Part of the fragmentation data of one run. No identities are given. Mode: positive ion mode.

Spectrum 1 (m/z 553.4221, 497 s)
ProductMz & Rel. Int. % \\
99.0413 & 5 \\
175.0147 & 8 \\
225.0594 & 5 \\
301.1216 & 6 \\
371.2180 & 10 \\
550.6330 & 5 \\
551.3404 & 7 \\
551.3810 & 14 \\
551.4941 & 5 \\
553.4207 & 100 \\

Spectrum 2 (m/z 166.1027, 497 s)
ProductMz & Rel. Int. % \\
124.0881 & 100 \\
125.0825 & 35 \\
125.8561 & 6 \\
149.0867 & 20 \\

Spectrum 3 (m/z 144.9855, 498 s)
ProductMz & Rel. Int. % \\
85.0384 & 15 \\
103.9532 & 5 \\
104.0469 & 12 \\
121.9650 & 100 \\
131.9634 & 10 \\
144.9819 & 95 \\

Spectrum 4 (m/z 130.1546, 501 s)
ProductMz & Rel. Int. % \\
130.0614 & 5 \\
130.0881 & 11 \\
130.1592 & 100 \\
130.3081 & 1 \\
130.6498 & 2 \\

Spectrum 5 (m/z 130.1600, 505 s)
ProductMz & Rel. Int. % \\
130.0616 & 12 \\
130.0963 & 6 \\
130.1598 & 100 \\
130.3253 & 2 \\

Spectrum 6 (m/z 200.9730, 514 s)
ProductMz & Rel. Int. % \\
91.0363 & 60 \\
156.9846 & 77 \\
174.9942 & 100 \\
177.9612 & 97 \\
178.9548 & 48 \\

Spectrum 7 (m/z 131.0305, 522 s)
ProductMz & Rel. Int. % \\
90.9044 & 34 \\
115.9597 & 62 \\
120.9650 & 100 \\

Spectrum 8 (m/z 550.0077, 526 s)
ProductMz & Rel. Int. % \\
115.9601 & 100 \\
229.9258 & 96 \\
238.9586 & 75 \\
319.9258 & 75 \\
464.9398 & 74 \\
468.9723 & 88 \\
510.9908 & 83 \\
526.0675 & 79 \\
537.9957 & 89 \\
543.9531 & 78 \\

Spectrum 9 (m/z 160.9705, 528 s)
ProductMz & Rel. Int. % \\
97.9675 & 84 \\
113.9650 & 49 \\
115.9654 & 60 \\
115.9816 & 50 \\
116.9743 & 63 \\
117.0619 & 35 \\
117.9799 & 52 \\
131.9738 & 60 \\
141.9586 & 100 \\
143.9532 & 34 \\

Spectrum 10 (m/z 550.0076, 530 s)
ProductMz & Rel. Int. % \\
113.9613 & 34 \\
115.9612 & 71 \\
117.9642 & 37 \\
133.9683 & 100 \\
166.9398 & 33 \\
236.9555 & 30 \\
321.9290 & 30 \\
526.9849 & 70 \\
537.0006 & 29 \\
545.9608 & 39 \\

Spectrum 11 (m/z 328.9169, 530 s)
ProductMz & Rel. Int. % \\
172.8618 & 12 \\
220.8835 & 11 \\
226.8902 & 25 \\
264.8696 & 10 \\
268.2635 & 15 \\
281.8894 & 13 \\
282.8830 & 100 \\
284.8972 & 24 \\
304.8607 & 12 \\
305.8967 & 11 \\

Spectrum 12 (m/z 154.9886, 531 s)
ProductMz & Rel. Int. % \\
85.9484 & 11 \\
97.9687 & 20 \\
113.0580 & 20 \\
113.9627 & 51 \\
119.9470 & 12 \\
131.9730 & 100 \\
137.9545 & 11 \\
140.9470 & 10 \\
147.9749 & 8 \\
149.9823 & 38 \\

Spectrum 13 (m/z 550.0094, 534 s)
ProductMz & Rel. Int. % \\
115.9635 & 31 \\
129.9758 & 19 \\
133.9691 & 35 \\
151.9798 & 23 \\
229.9205 & 43 \\
299.9333 & 19 \\
319.9408 & 35 \\
320.9190 & 18 \\
482.8041 & 21 \\
526.9924 & 100 \\

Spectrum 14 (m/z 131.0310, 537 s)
ProductMz & Rel. Int. % \\
80.0176 & 9 \\
90.9452 & 14 \\
101.0535 & 13 \\
107.9476 & 9 \\
113.9639 & 100 \\
115.0379 & 19 \\
121.9618 & 11 \\
128.9564 & 14 \\
131.0330 & 21 \\

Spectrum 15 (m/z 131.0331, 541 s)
ProductMz & Rel. Int. % \\
89.9057 & 29 \\
99.0040 & 24 \\
113.9646 & 100 \\
131.0309 & 83 \\

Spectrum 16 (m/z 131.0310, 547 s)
ProductMz & Rel. Int. % \\
84.0840 & 24 \\
86.0975 & 20 \\
102.0528 & 14 \\
112.0800 & 23 \\
112.9919 & 13 \\
113.0581 & 19 \\
113.9642 & 11 \\
131.0324 & 100 \\

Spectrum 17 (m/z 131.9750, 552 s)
ProductMz & Rel. Int. % \\
86.1016 & 37 \\
89.9668 & 35 \\
96.0535 & 39 \\
97.0247 & 17 \\
99.0149 & 8 \\
106.0639 & 20 \\
112.9907 & 27 \\
113.9665 & 98 \\
115.9707 & 15 \\
131.9734 & 100 \\

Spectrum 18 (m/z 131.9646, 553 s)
ProductMz & Rel. Int. % \\
97.0066 & 100 \\
112.0354 & 81 \\
113.0585 & 44 \\
113.9607 & 93 \\
113.9817 & 97 \\
117.9580 & 97 \\
121.9682 & 85 \\

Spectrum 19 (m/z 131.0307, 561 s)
ProductMz & Rel. Int. % \\
108.9605 & 19 \\
113.0477 & 11 \\
113.9613 & 55 \\
131.0292 & 100 \\

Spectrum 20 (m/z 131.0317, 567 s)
ProductMz & Rel. Int. % \\
88.0740 & 37 \\
112.0738 & 28 \\
112.9907 & 23 \\
113.9644 & 64 \\
125.9929 & 9 \\
131.0296 & 100 \\

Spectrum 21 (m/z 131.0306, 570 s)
ProductMz & Rel. Int. % \\
75.0224 & 16 \\
84.0419 & 14 \\
112.9658 & 9 \\
114.9652 & 8 \\
122.0217 & 7 \\
126.0122 & 12 \\
131.0302 & 100 \\

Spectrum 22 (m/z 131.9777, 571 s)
ProductMz & Rel. Int. % \\
86.0983 & 79 \\
113.9581 & 52 \\
122.0201 & 100 \\

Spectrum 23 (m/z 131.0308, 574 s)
ProductMz & Rel. Int. % \\
83.0391 & 15 \\
86.0976 & 16 \\
102.0934 & 22 \\
112.9680 & 21 \\
113.0561 & 17 \\
113.9636 & 50 \\
131.0311 & 100 \\

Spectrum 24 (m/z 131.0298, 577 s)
ProductMz & Rel. Int. % \\
86.0994 & 19 \\
90.9489 & 16 \\
113.9601 & 17 \\
131.0295 & 100 \\

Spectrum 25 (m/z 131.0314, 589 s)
ProductMz & Rel. Int. % \\
102.0908 & 14 \\
113.0615 & 12 \\
113.9662 & 14 \\
115.0048 & 8 \\
131.0324 & 100 \\

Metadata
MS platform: maXis
This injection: run type: blank
Project: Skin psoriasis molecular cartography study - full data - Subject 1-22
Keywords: Skin, Psoriasis
